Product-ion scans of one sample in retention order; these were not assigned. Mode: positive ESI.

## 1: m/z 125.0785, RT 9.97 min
84.046 : 0.24 / 84.958 : 0.22 / 98.018 : 0.38 / 102.966 : 0.26 / 106.031 : 0.32 / 116.973 : 0.38 / 125.081 : 1.00

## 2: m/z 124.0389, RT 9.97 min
80.052 : 0.09 / 124.038 : 1.00

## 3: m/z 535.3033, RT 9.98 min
119.083 : 0.02 / 137.056 : 0.02 / 142.022 : 0.06 / 156.046 : 0.03 / 163.146 : 0.02 / 173.135 : 0.02 / 219.763 : 0.02 / 291.208 : 0.02 / 295.245 : 0.02 / 340.169 : 0.02 / 465.782 : 0.02 / 519.374 : 0.02 / 532.375 : 0.05 / 532.440 : 0.03 / 533.191 : 0.02 / 533.287 : 0.03 / 533.351 : 0.04 / 535.300 : 1.00

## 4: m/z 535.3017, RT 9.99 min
163.081 : 0.02 / 171.136 : 0.02 / 189.119 : 0.03 / 217.155 : 0.02 / 251.201 : 0.02 / 320.235 : 0.02 / 325.149 : 0.02 / 345.214 : 0.02 / 361.687 : 0.02 / 455.176 : 0.03 / 470.203 : 0.02 / 497.284 : 0.02 / 520.409 : 0.02 / 532.302 : 0.02 / 532.370 : 0.03 / 533.277 : 0.02 / 533.349 : 0.05 / 535.302 : 1.00

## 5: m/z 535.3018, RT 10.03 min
79.057 : 0.05 / 129.067 : 0.05 / 142.025 : 0.14 / 213.133 : 0.05 / 264.133 : 0.05 / 265.214 : 0.08 / 295.237 : 0.05 / 378.230 : 0.05 / 397.363 : 0.09 / 399.993 : 0.05 / 445.368 : 0.07 / 460.362 : 0.07 / 470.263 : 0.05 / 497.277 : 0.07 / 516.220 : 0.05 / 532.376 : 0.08 / 533.377 : 0.15 / 535.305 : 1.00

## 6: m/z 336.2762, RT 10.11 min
86.016 : 0.07 / 93.056 : 0.15 / 105.074 : 0.07 / 119.085 : 0.09 / 149.012 : 0.13 / 158.168 : 0.07 / 171.016 : 0.07 / 196.144 : 0.15 / 204.187 : 0.06 / 205.143 : 0.16 / 223.050 : 0.07 / 255.125 : 0.06 / 261.147 : 0.06 / 299.228 : 0.18 / 315.220 : 0.06 / 317.298 : 0.13 / 318.262 : 0.07 / 336.277 : 1.00

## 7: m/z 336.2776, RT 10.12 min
93.054 : 0.04 / 112.029 : 0.04 / 122.109 : 0.05 / 131.004 : 0.03 / 138.138 : 0.05 / 167.022 : 0.04 / 167.122 : 0.05 / 181.862 : 0.04 / 196.142 : 0.16 / 205.143 : 0.14 / 215.154 : 0.04 / 279.196 : 0.04 / 299.230 : 0.06 / 318.313 : 0.06 / 319.205 : 0.04 / 334.008 : 0.04 / 334.269 : 0.04 / 336.276 : 1.00

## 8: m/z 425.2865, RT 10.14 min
131.088 : 0.03 / 133.102 : 0.05 / 135.115 : 0.03 / 137.096 : 0.02 / 163.113 : 0.04 / 165.091 : 0.24 / 166.092 : 0.03 / 175.146 : 0.04 / 177.096 : 0.03 / 191.181 : 0.03 / 203.106 : 0.03 / 203.181 : 0.05 / 289.203 : 0.03 / 370.321 : 0.02 / 380.396 : 0.04 / 423.285 : 0.05 / 423.362 : 0.06 / 425.286 : 1.00

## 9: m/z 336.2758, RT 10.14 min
93.055 : 0.15 / 117.070 : 0.10 / 131.001 : 0.25 / 149.010 : 0.10 / 155.092 : 0.10 / 169.868 : 0.09 / 178.125 : 0.10 / 187.134 : 0.12 / 196.138 : 0.40 / 197.147 : 0.10 / 217.089 : 0.09 / 293.203 : 0.12 / 299.211 : 0.10 / 300.225 : 0.17 / 313.189 : 0.14 / 318.315 : 0.09 / 334.252 : 0.12 / 336.277 : 1.00

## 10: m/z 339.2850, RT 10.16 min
123.022 : 0.03 / 128.057 : 0.03 / 132.041 : 0.03 / 151.111 : 0.03 / 172.098 : 0.06 / 178.996 : 0.03 / 179.182 : 0.03 / 198.133 : 0.04 / 206.143 : 0.03 / 221.091 : 0.03 / 277.219 : 0.03 / 296.239 : 0.03 / 304.693 : 0.03 / 321.280 : 0.07 / 323.040 : 0.03 / 329.735 : 0.03 / 337.274 : 0.14 / 339.285 : 1.00

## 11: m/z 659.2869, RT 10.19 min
247.110 : 0.01 / 337.021 : 0.03 / 339.283 : 0.20 / 340.290 : 0.08 / 345.216 : 0.01 / 361.240 : 0.01 / 363.223 : 0.01 / 391.163 : 0.02 / 394.111 : 0.01 / 439.205 : 0.01 / 484.428 : 0.01 / 532.382 : 0.01 / 639.315 : 0.02 / 656.451 : 0.03 / 657.366 : 0.01 / 657.407 : 0.01 / 657.472 : 0.04 / 659.287 : 1.00

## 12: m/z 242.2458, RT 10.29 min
95.088 : 0.05 / 149.013 : 0.06 / 159.115 : 0.07 / 172.932 : 0.03 / 174.107 : 0.06 / 184.095 : 0.06 / 209.140 : 0.10 / 242.249 : 1.00

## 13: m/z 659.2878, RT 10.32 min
247.242 : 0.06 / 265.249 : 0.13 / 311.292 : 1.00 / 312.297 : 0.20 / 659.286 : 0.57

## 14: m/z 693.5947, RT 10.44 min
335.285 : 0.05 / 339.284 : 0.05 / 351.286 : 1.00 / 352.289 : 0.21 / 363.287 : 0.07 / 365.300 : 0.50 / 366.304 : 0.14 / 381.292 : 0.06 / 690.436 : 0.06 / 690.490 : 0.07 / 691.404 : 0.13 / 691.469 : 0.20 / 691.514 : 0.09

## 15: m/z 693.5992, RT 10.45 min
351.284 : 1.00 / 352.287 : 0.24 / 363.286 : 0.13 / 364.295 : 0.06 / 365.303 : 0.51 / 366.305 : 0.14 / 381.297 : 0.17 / 690.477 : 0.06 / 691.457 : 0.10 / 691.505 : 0.05

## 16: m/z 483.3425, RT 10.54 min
98.986 : 0.02 / 99.046 : 0.02 / 140.069 : 0.03 / 169.112 : 0.02 / 175.787 : 0.02 / 203.059 : 0.02 / 236.207 : 0.02 / 273.202 : 0.02 / 274.973 : 0.02 / 313.271 : 0.03 / 403.211 : 0.03 / 463.368 : 0.02 / 480.386 : 0.02 / 480.539 : 0.02 / 480.958 : 0.02 / 481.308 : 0.05 / 481.377 : 0.38 / 483.341 : 1.00

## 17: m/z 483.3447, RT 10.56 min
140.071 : 0.04 / 480.284 : 0.05 / 480.353 : 0.07 / 480.397 : 0.04 / 481.292 : 0.05 / 481.385 : 1.00 / 483.342 : 0.98

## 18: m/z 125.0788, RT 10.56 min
84.049 : 1.00 / 115.960 : 0.67

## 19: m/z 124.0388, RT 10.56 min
101.951 : 0.07 / 124.039 : 1.00

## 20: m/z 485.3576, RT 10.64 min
106.079 : 0.05 / 161.135 : 0.04 / 162.985 : 0.05 / 220.111 : 0.04 / 237.023 : 0.05 / 311.198 : 0.05 / 313.266 : 0.06 / 347.035 : 0.04 / 362.093 : 0.06 / 455.788 : 0.04 / 467.357 : 0.06 / 482.289 : 0.06 / 482.384 : 0.11 / 483.217 : 0.07 / 483.254 : 0.05 / 483.347 : 1.00 / 485.356 : 0.98

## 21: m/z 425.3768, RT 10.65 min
87.101 : 0.12 / 97.099 : 0.15 / 135.116 : 0.24 / 147.114 : 0.18 / 149.131 : 0.12 / 161.140 : 0.14 / 172.120 : 0.14 / 175.146 : 0.16 / 203.177 : 0.18 / 213.161 : 0.22 / 243.209 : 0.13 / 274.274 : 0.12 / 275.233 : 0.12 / 279.267 : 0.13 / 369.322 : 0.23 / 405.347 : 0.16 / 407.355 : 0.20 / 423.337 : 1.00

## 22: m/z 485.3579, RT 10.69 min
140.068 : 0.05 / 144.089 : 0.05 / 162.015 : 0.06 / 313.273 : 0.12 / 334.094 : 0.05 / 421.241 : 0.05 / 478.467 : 0.05 / 482.377 : 0.04 / 483.343 : 1.00 / 483.380 : 0.30 / 485.351 : 0.39

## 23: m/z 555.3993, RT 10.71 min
173.130 : 0.08 / 201.159 : 0.06 / 223.060 : 0.07 / 244.853 : 0.06 / 253.212 : 0.06 / 275.127 : 0.06 / 299.075 : 0.08 / 318.214 : 0.07 / 371.087 : 0.07 / 372.111 : 0.08 / 411.340 : 0.12 / 552.383 : 0.07 / 552.498 : 0.06 / 553.329 : 0.09 / 553.366 : 0.18 / 553.398 : 0.14 / 553.859 : 0.10 / 555.399 : 1.00

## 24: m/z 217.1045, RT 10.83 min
133.931 : 0.07 / 174.949 : 0.09 / 176.961 : 0.12 / 217.104 : 1.00

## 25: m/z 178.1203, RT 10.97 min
119.052 : 0.16 / 134.036 : 0.12 / 135.923 : 0.05 / 139.028 : 0.09 / 153.935 : 0.06 / 178.121 : 1.00

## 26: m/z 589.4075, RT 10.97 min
135.112 : 0.09 / 145.026 : 0.07 / 149.140 : 0.08 / 175.111 : 0.08 / 177.053 : 1.00 / 247.239 : 0.11 / 263.199 : 0.07 / 282.274 : 0.08 / 299.137 : 0.17 / 316.193 : 0.09 / 569.398 : 0.08 / 571.516 : 0.10 / 586.375 : 0.10 / 587.346 : 0.09 / 587.397 : 0.19 / 587.449 : 0.24 / 587.501 : 0.08 / 589.414 : 0.88

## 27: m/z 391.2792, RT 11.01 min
147.966 : 0.08 / 153.993 : 0.07 / 163.111 : 0.07 / 189.000 : 0.06 / 236.039 : 0.09 / 254.202 : 0.07 / 291.265 : 0.07 / 307.254 : 0.09 / 324.140 : 0.13 / 347.239 : 0.08 / 353.237 : 0.10 / 359.283 : 0.06 / 372.328 : 0.07 / 377.203 : 0.06 / 389.118 : 0.10 / 389.166 : 0.08 / 389.238 : 0.11 / 391.279 : 1.00

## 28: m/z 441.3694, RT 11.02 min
123.114 : 0.10 / 133.101 : 0.10 / 149.095 : 0.13 / 150.099 : 0.07 / 173.125 : 0.07 / 187.156 : 0.07 / 191.173 : 0.06 / 198.147 : 0.08 / 205.198 : 0.10 / 221.146 : 0.08 / 229.188 : 0.09 / 245.229 : 0.06 / 287.241 : 0.09 / 352.682 : 0.07 / 423.355 : 0.08 / 427.354 : 0.15 / 439.363 : 0.06 / 441.372 : 1.00

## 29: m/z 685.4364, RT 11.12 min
155.082 : 0.03 / 175.114 : 0.05 / 221.125 : 0.03 / 243.002 : 0.02 / 251.177 : 0.03 / 313.278 : 0.02 / 317.209 : 0.03 / 351.238 : 0.02 / 355.267 : 0.02 / 474.350 : 0.02 / 505.313 : 0.03 / 567.298 : 0.03 / 643.196 : 0.04 / 682.452 : 0.03 / 682.551 : 0.04 / 683.280 : 0.04 / 683.487 : 0.06 / 685.436 : 1.00

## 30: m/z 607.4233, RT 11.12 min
145.029 : 0.22 / 177.055 : 1.00 / 178.059 : 0.09 / 179.102 : 0.05 / 259.194 : 0.04 / 277.215 : 0.05 / 367.339 : 0.04 / 589.411 : 0.10 / 604.407 : 0.06 / 604.443 : 0.05 / 605.401 : 0.08

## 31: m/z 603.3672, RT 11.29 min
140.038 : 0.02 / 151.113 : 0.03 / 158.098 : 0.03 / 245.233 : 0.03 / 305.249 : 0.03 / 307.286 : 0.05 / 321.045 : 0.02 / 367.300 : 0.03 / 388.362 : 0.02 / 559.376 : 0.03 / 583.481 : 0.05 / 585.484 : 0.03 / 600.428 : 0.06 / 600.462 : 0.09 / 601.352 : 0.06 / 601.402 : 0.10 / 601.489 : 0.08 / 603.367 : 1.00

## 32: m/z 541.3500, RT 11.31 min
133.883 : 0.02 / 137.128 : 0.02 / 180.996 : 0.02 / 203.143 : 0.03 / 221.082 : 0.02 / 239.233 : 0.02 / 282.273 : 0.03 / 313.262 : 0.02 / 485.293 : 0.03 / 486.369 : 0.02 / 532.381 : 0.03 / 538.403 : 0.04 / 538.441 : 0.03 / 538.621 : 0.03 / 539.340 : 0.05 / 539.367 : 0.06 / 539.420 : 0.03 / 541.350 : 1.00

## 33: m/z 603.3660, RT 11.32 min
95.086 : 0.08 / 177.070 : 0.05 / 277.214 : 0.06 / 278.122 : 0.05 / 294.184 : 0.05 / 345.263 : 0.05 / 352.233 : 0.06 / 380.265 : 0.05 / 467.379 : 0.05 / 585.874 : 0.05 / 600.427 : 0.07 / 600.467 : 0.25 / 601.442 : 0.16 / 601.479 : 0.29 / 601.569 : 0.05 / 601.734 : 0.07 / 601.850 : 0.06 / 603.364 : 1.00

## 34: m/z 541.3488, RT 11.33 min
177.013 : 0.02 / 262.231 : 0.02 / 275.159 : 0.03 / 283.278 : 0.02 / 294.281 : 0.02 / 315.234 : 0.02 / 318.224 : 0.03 / 345.237 : 0.02 / 479.357 : 0.02 / 485.271 : 0.02 / 525.401 : 0.02 / 538.386 : 0.05 / 539.214 : 0.03 / 539.333 : 0.03 / 539.359 : 0.04 / 539.397 : 0.06 / 539.448 : 0.02 / 541.351 : 1.00

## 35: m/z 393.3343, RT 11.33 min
97.102 : 0.09 / 147.030 : 0.08 / 147.117 : 0.09 / 147.814 : 0.07 / 180.032 : 0.08 / 187.070 : 0.10 / 189.005 : 0.12 / 193.115 : 0.08 / 241.190 : 0.06 / 285.805 : 0.06 / 309.259 : 0.06 / 332.318 : 0.09 / 357.183 : 0.08 / 374.228 : 0.08 / 378.339 : 0.07 / 391.296 : 0.06 / 391.317 : 0.12 / 393.332 : 1.00

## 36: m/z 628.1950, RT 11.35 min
167.051 : 0.14 / 223.063 : 0.56 / 224.069 : 0.12 / 225.043 : 0.25 / 266.998 : 0.17 / 281.049 : 0.12 / 285.007 : 0.25 / 297.081 : 0.13 / 299.060 : 0.39 / 300.061 : 0.14 / 355.066 : 0.60 / 356.067 : 0.23 / 371.100 : 1.00 / 372.101 : 0.37 / 373.101 : 0.27 / 445.118 : 0.49 / 446.116 : 0.15 / 626.451 : 0.11

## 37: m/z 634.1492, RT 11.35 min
123.085 : 0.11 / 133.101 : 0.11 / 170.053 : 0.11 / 223.063 : 0.11 / 223.172 : 0.10 / 224.069 : 0.15 / 228.038 : 0.11 / 285.004 : 0.10 / 335.222 : 0.11 / 357.061 : 0.11 / 359.072 : 0.09 / 373.091 : 0.22 / 395.232 : 0.11 / 616.539 : 0.10 / 617.502 : 0.11 / 631.457 : 0.20 / 632.428 : 0.17 / 634.150 : 1.00

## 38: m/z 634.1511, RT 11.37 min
123.115 : 0.08 / 151.038 : 0.07 / 175.150 : 0.07 / 330.252 : 0.06 / 335.159 : 0.09 / 356.073 : 0.09 / 357.072 : 0.06 / 359.057 : 0.07 / 373.099 : 0.07 / 374.096 : 0.09 / 387.960 : 0.07 / 393.355 : 0.07 / 487.325 : 0.08 / 525.451 : 0.06 / 631.383 : 0.14 / 631.443 : 0.17 / 632.457 : 0.09 / 634.149 : 1.00

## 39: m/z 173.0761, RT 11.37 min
130.061 : 0.14 / 149.964 : 0.05 / 173.079 : 1.00

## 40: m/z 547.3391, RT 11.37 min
149.133 : 0.04 / 159.122 : 0.05 / 161.097 : 0.04 / 181.105 : 0.04 / 185.917 : 0.05 / 195.117 : 0.05 / 251.189 : 0.06 / 280.237 : 0.07 / 312.218 : 0.04 / 372.256 : 0.04 / 373.782 : 0.05 / 530.488 : 0.07 / 544.366 : 0.14 / 544.405 : 0.14 / 545.371 : 0.12 / 545.417 : 0.26 / 545.566 : 0.04 / 547.343 : 1.00

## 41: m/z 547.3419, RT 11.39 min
175.107 : 0.04 / 207.065 : 0.04 / 241.141 : 0.04 / 253.115 : 0.13 / 265.248 : 0.08 / 279.223 : 0.05 / 359.799 : 0.04 / 423.345 : 0.05 / 516.509 : 0.06 / 529.493 : 0.06 / 531.446 : 0.06 / 543.417 : 0.07 / 544.165 : 0.05 / 544.360 : 0.25 / 544.455 : 0.06 / 545.353 : 0.05 / 545.410 : 0.25 / 547.340 : 1.00

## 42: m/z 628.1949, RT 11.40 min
223.062 : 0.31 / 225.039 : 0.35 / 227.042 : 0.15 / 266.995 : 0.25 / 281.051 : 0.16 / 285.008 : 0.21 / 297.079 : 0.20 / 299.063 : 0.63 / 355.066 : 0.53 / 356.068 : 0.21 / 359.025 : 0.32 / 371.100 : 1.00 / 372.100 : 0.33 / 373.092 : 0.23 / 397.384 : 0.13 / 445.113 : 0.45 / 611.390 : 0.12 / 626.392 : 0.13

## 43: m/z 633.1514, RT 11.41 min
95.083 : 0.14 / 225.048 : 0.22 / 227.035 : 0.21 / 281.064 : 0.11 / 285.009 : 0.18 / 299.059 : 0.28 / 301.058 : 0.09 / 356.065 : 0.11 / 357.059 : 0.27 / 371.102 : 0.25 / 373.093 : 0.22 / 374.092 : 0.12 / 574.183 : 0.11 / 595.373 : 0.13 / 630.441 : 0.12 / 631.372 : 0.10 / 631.463 : 0.31 / 633.149 : 1.00

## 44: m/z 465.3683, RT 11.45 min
150.064 : 0.03 / 155.008 : 0.05 / 181.053 : 0.04 / 241.188 : 0.06 / 279.799 : 0.03 / 300.959 : 0.03 / 309.222 : 0.04 / 318.245 : 0.04 / 327.149 : 0.03 / 380.995 : 0.03 / 423.318 : 0.03 / 445.824 : 0.03 / 445.916 : 0.04 / 453.812 : 0.11 / 462.438 : 0.03 / 463.308 : 0.04 / 463.351 : 0.03 / 465.367 : 1.00

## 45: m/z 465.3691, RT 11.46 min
147.109 : 0.06 / 163.135 : 0.07 / 173.008 : 0.06 / 213.164 : 0.05 / 226.119 : 0.06 / 255.207 : 0.05 / 313.121 : 0.06 / 347.151 : 0.05 / 354.259 : 0.06 / 403.301 : 0.06 / 424.733 : 0.05 / 425.238 : 0.05 / 431.342 : 0.06 / 445.805 : 0.05 / 449.255 : 0.06 / 463.360 : 0.09 / 463.409 : 0.06 / 465.370 : 1.00

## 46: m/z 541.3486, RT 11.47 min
175.075 : 0.01 / 222.808 : 0.01 / 233.079 : 0.02 / 234.086 : 0.18 / 235.090 : 0.03 / 262.150 : 0.01 / 282.278 : 0.02 / 284.292 : 0.01 / 297.167 : 0.01 / 319.237 : 0.01 / 329.239 : 0.01 / 447.294 : 0.01 / 485.287 : 0.02 / 488.356 : 0.01 / 525.393 : 0.01 / 538.316 : 0.03 / 539.364 : 0.03 / 541.350 : 1.00

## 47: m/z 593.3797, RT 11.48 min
137.134 : 0.04 / 157.100 : 0.04 / 159.115 : 0.04 / 176.151 : 0.04 / 187.151 : 0.05 / 215.180 : 0.05 / 220.010 : 0.05 / 241.191 : 0.06 / 462.302 : 0.04 / 563.281 : 0.04 / 572.507 : 0.04 / 577.479 : 0.06 / 590.398 : 0.05 / 590.502 : 0.05 / 591.392 : 0.08 / 591.437 : 0.11 / 591.490 : 0.05 / 593.379 : 1.00

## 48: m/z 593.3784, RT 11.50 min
165.121 : 0.06 / 203.176 : 0.06 / 215.146 : 0.05 / 310.255 : 0.08 / 328.306 : 0.06 / 355.073 : 0.07 / 365.691 : 0.06 / 407.353 : 0.06 / 444.331 : 0.06 / 545.519 : 0.06 / 574.342 : 0.06 / 574.449 : 0.06 / 575.462 : 0.06 / 590.408 : 0.06 / 590.450 : 0.12 / 591.394 : 0.10 / 591.460 : 0.22 / 593.379 : 1.00

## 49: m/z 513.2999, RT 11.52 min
84.082 : 0.08 / 179.101 : 0.17 / 181.163 : 0.09 / 202.146 : 0.07 / 250.180 : 0.10 / 277.215 : 0.11 / 283.226 : 0.11 / 320.250 : 0.11 / 341.301 : 0.12 / 345.216 : 0.08 / 357.830 : 0.08 / 453.327 : 0.09 / 470.380 : 0.09 / 492.308 : 0.09 / 510.555 : 0.16 / 511.243 : 0.08 / 511.352 : 0.28 / 513.299 : 1.00

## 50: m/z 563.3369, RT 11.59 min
123.078 : 0.07 / 123.118 : 0.06 / 135.081 : 0.06 / 144.116 : 0.05 / 169.037 : 0.08 / 171.138 : 0.05 / 214.161 : 0.05 / 264.269 : 0.11 / 299.239 : 0.06 / 353.179 : 0.07 / 559.184 : 0.06 / 560.361 : 0.07 / 560.474 : 0.15 / 561.329 : 0.05 / 561.413 : 0.08 / 561.485 : 0.49 / 561.576 : 0.06 / 563.333 : 1.00

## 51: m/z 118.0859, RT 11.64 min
101.070 : 0.11 / 118.087 : 1.00

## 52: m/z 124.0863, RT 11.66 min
115.962 : 0.02 / 124.087 : 1.00

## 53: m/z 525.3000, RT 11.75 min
106.062 : 0.04 / 113.094 : 0.04 / 173.103 : 0.03 / 223.079 : 0.05 / 255.146 : 0.03 / 283.136 : 0.03 / 388.264 : 0.04 / 399.384 : 0.04 / 423.348 : 0.03 / 469.233 : 0.04 / 493.578 : 0.04 / 522.395 : 0.03 / 522.596 : 0.10 / 523.330 : 0.04 / 523.384 : 0.10 / 523.518 : 0.04 / 523.605 : 0.07 / 525.303 : 1.00

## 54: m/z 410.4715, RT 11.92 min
83.087 : 0.05 / 97.102 : 0.04 / 125.061 : 0.06 / 163.015 : 0.03 / 175.998 : 0.03 / 184.072 : 0.03 / 219.031 : 0.03 / 229.190 : 0.03 / 242.282 : 0.03 / 274.107 : 0.04 / 302.111 : 0.04 / 324.214 : 0.03 / 324.290 : 0.05 / 351.314 : 0.05 / 389.227 : 0.05 / 396.752 : 0.06 / 408.331 : 0.03 / 410.473 : 1.00

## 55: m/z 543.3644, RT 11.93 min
97.105 : 0.04 / 119.091 : 0.07 / 121.103 : 0.05 / 226.231 : 0.04 / 234.153 : 0.05 / 235.089 : 0.05 / 264.260 : 0.04 / 265.272 : 0.04 / 282.275 : 0.21 / 300.287 : 0.19 / 343.321 : 0.05 / 356.024 : 0.05 / 529.498 : 0.08 / 540.406 : 0.22 / 540.538 : 0.28 / 541.386 : 0.17 / 541.537 : 0.15 / 543.361 : 1.00

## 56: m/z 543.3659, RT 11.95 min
233.077 : 0.04 / 234.098 : 0.03 / 282.275 : 0.14 / 284.291 : 0.05 / 300.260 : 0.04 / 300.291 : 0.12 / 423.783 : 0.03 / 449.360 : 0.04 / 529.484 : 0.04 / 540.290 : 0.04 / 540.400 : 0.11 / 540.467 : 0.04 / 540.538 : 0.27 / 541.388 : 0.08 / 541.454 : 0.04 / 541.493 : 0.05 / 541.545 : 0.09 / 543.367 : 1.00

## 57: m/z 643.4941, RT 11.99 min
145.099 : 0.05 / 149.096 : 0.06 / 163.105 : 0.05 / 163.143 : 0.05 / 306.197 : 0.04 / 381.682 : 0.04 / 387.262 : 0.04 / 543.497 : 0.05 / 581.473 : 0.05 / 623.443 : 0.05 / 640.408 : 0.08 / 640.450 : 0.07 / 640.522 : 0.25 / 641.426 : 0.14 / 641.476 : 1.00 / 641.536 : 0.16 / 643.488 : 0.49

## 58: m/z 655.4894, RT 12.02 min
137.121 : 0.09 / 223.096 : 0.09 / 343.220 : 0.09 / 347.339 : 0.08 / 418.721 : 0.08 / 443.408 : 0.09 / 519.428 : 0.09 / 533.488 : 0.08 / 546.697 : 0.09 / 641.469 : 0.09 / 651.951 : 0.09 / 652.412 : 0.12 / 652.473 : 0.12 / 652.518 : 0.16 / 653.362 : 0.11 / 653.468 : 0.23 / 653.587 : 0.09 / 655.496 : 1.00

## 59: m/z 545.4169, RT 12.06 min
95.087 : 0.04 / 101.070 : 0.06 / 123.123 : 0.04 / 173.125 : 0.05 / 218.147 : 0.04 / 264.236 : 0.04 / 281.853 : 0.04 / 288.192 : 0.04 / 337.272 : 0.05 / 508.452 : 0.04 / 530.422 : 0.06 / 542.385 : 0.09 / 542.566 : 0.05 / 543.311 : 0.05 / 543.365 : 0.19 / 543.390 : 0.16 / 543.453 : 0.10 / 545.414 : 1.00

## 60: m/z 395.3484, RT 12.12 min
112.120 : 0.09 / 121.100 : 0.06 / 125.032 : 0.07 / 163.067 : 0.08 / 169.122 : 0.05 / 173.134 : 0.05 / 237.110 : 0.05 / 255.121 : 0.05 / 282.147 : 0.05 / 313.237 : 0.09 / 332.140 : 0.05 / 337.123 : 0.05 / 348.251 : 0.06 / 371.427 : 0.08 / 378.720 : 0.06 / 393.212 : 0.08 / 393.315 : 0.15 / 395.350 : 1.00

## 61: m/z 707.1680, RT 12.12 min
184.071 : 0.04 / 224.067 : 0.07 / 225.052 : 0.05 / 371.102 : 0.07 / 373.094 : 0.13 / 374.105 : 0.05 / 446.118 : 0.07 / 703.465 : 0.05 / 703.524 : 0.07 / 703.562 : 0.08 / 704.473 : 0.10 / 704.532 : 0.10 / 704.585 : 0.05 / 705.210 : 0.06 / 705.464 : 0.07 / 705.513 : 0.08 / 705.559 : 0.05 / 707.166 : 1.00

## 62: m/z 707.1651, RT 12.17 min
125.133 : 0.12 / 184.071 : 0.14 / 223.062 : 0.15 / 299.068 : 0.13 / 356.067 : 0.24 / 357.068 : 0.19 / 361.025 : 0.28 / 371.106 : 0.20 / 373.094 : 0.31 / 447.118 : 0.12 / 551.320 : 0.15 / 607.379 : 0.13 / 625.487 : 0.15 / 703.552 : 0.38 / 704.529 : 0.22 / 704.596 : 0.20 / 705.547 : 0.20 / 707.165 : 1.00

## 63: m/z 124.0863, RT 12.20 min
83.062 : 0.01 / 124.086 : 1.00

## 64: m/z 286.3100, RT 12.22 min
115.963 : 0.12 / 118.938 : 0.09 / 146.078 : 0.16 / 192.024 : 0.11 / 198.953 : 0.12 / 213.895 : 0.12 / 216.924 : 0.09 / 217.879 : 0.07 / 238.879 : 0.24 / 245.272 : 0.11 / 258.879 : 0.10 / 261.888 : 0.33 / 263.897 : 0.09 / 279.037 : 0.09 / 279.895 : 0.14 / 279.922 : 0.13 / 281.891 : 0.19 / 286.310 : 1.00

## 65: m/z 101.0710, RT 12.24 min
98.008 : 0.10 / 101.071 : 1.00

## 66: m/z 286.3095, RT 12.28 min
82.082 : 0.10 / 177.989 : 0.11 / 185.047 : 0.09 / 203.890 : 0.09 / 227.041 : 0.09 / 228.042 : 0.10 / 228.890 : 0.22 / 230.895 : 0.11 / 234.893 : 0.12 / 243.879 : 0.21 / 251.910 : 0.11 / 256.887 : 0.12 / 258.885 : 0.08 / 261.897 : 0.48 / 279.900 : 0.12 / 281.912 : 0.08 / 284.332 : 0.20 / 286.309 : 1.00

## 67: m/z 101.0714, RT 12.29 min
89.001 : 0.11 / 101.071 : 1.00

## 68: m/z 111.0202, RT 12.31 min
79.002 : 0.41 / 79.997 : 0.16 / 93.045 : 0.20 / 97.008 : 0.82 / 100.013 : 0.60 / 105.018 : 0.10 / 106.016 : 1.00 / 107.013 : 0.19 / 109.019 : 0.65

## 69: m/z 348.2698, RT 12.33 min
106.065 : 1.00 / 143.968 : 0.06 / 190.991 : 0.10 / 207.041 : 0.10 / 210.090 : 0.10 / 221.107 : 0.10 / 238.126 : 0.13 / 271.860 : 0.05 / 280.064 : 0.14 / 304.250 : 0.12 / 326.215 : 0.15 / 331.313 : 0.10 / 338.217 : 0.15 / 346.153 : 0.14

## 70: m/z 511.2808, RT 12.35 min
142.937 : 0.33 / 256.265 : 0.10 / 284.296 : 0.05 / 319.258 : 0.09 / 459.343 : 0.07 / 508.542 : 1.00 / 509.355 : 0.06 / 509.551 : 0.70 / 511.274 : 0.18

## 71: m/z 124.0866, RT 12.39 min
83.062 : 0.01 / 124.087 : 1.00

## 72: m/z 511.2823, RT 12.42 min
142.937 : 0.38 / 144.936 : 0.05 / 319.254 : 0.06 / 459.349 : 0.06 / 508.541 : 1.00 / 509.552 : 0.27

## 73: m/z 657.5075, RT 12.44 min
101.072 : 0.06 / 108.087 : 0.03 / 235.129 : 0.06 / 235.147 : 0.05 / 253.106 : 0.03 / 279.229 : 0.05 / 347.254 : 0.03 / 348.348 : 0.04 / 445.352 : 0.07 / 504.339 : 0.03 / 517.387 : 0.06 / 521.395 : 0.05 / 623.449 : 0.03 / 639.530 : 0.05 / 654.475 : 0.06 / 654.514 : 0.05 / 655.494 : 0.18 / 657.506 : 1.00

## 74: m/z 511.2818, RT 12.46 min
142.937 : 0.43 / 508.545 : 1.00 / 509.548 : 0.45 / 511.285 : 0.18

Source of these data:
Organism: Mus musculus
Mass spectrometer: maXis
Sample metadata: strain: C57Bl/6; extract: ethanol-water (9:1); treatment: high-fat diet; method: reverse phase C18, ESI positive, maXis Impact HD; antibiotics: none; health: FVB, NASH driven HCC; time: 5 months; material: feces
Project: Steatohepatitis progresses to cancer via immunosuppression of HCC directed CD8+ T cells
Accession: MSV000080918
